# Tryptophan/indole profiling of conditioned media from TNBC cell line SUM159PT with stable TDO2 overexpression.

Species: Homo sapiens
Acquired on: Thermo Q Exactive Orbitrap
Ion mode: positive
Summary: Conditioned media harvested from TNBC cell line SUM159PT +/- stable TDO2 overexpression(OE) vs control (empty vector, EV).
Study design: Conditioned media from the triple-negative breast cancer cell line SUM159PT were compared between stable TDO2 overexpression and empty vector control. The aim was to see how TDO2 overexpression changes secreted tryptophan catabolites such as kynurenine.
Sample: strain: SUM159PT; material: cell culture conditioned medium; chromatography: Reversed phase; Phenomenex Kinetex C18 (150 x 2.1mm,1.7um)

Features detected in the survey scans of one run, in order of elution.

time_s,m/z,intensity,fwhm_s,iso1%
66,205.107,3.4e4,2,-
67,102.535,2.4e5,43,-
67,110.522,1.7e5,10,-
67,94.545,1.0e5,3,-
67,146.980,4.0e4,40,-
67,102.532,3.5e4,38,-
67,393.001,3.5e4,19,-
67,234.956,3.2e4,24,-
67,102.037,2.2e4,6,-
67,211.039,2.1e4,6,-
67,129.052,1.9e4,20,-
67,194.096,1.8e4,35,-
67,136.112,1.6e4,4,-
67,195.968,1.6e4,7,-
67,186.118,1.4e4,4,-
67,145.035,2.8e5,51,-
67,144.066,2.6e5,2,-
67,293.097,1.5e5,17,14
67,177.102,1.4e5,2,-
67,354.011,9.5e4,16,-
67,161.079,8.2e4,2,-
67,337.014,8.2e4,20,-
67,100.033,7.6e4,37,-
67,367.991,7.5e4,21,-
67,155.993,6.0e4,38,-
67,509.872,4.4e4,2,101
67,141.051,4.3e4,40,-
67,144.043,3.3e4,40,-
67,114.964,3.3e4,42,-
67,354.040,2.5e4,17,-
67,355.025,2.4e4,10,-
67,378.040,2.3e4,13,-
67,187.126,1.7e4,20,-
67,139.098,1.6e4,20,-
67,193.989,1.6e4,13,-
67,153.998,1.5e4,11,-
67,142.123,1.4e4,13,-
67,129.055,1.4e4,2,-
67,113.096,1.2e4,7,-
67,253.118,1.7e5,2,-
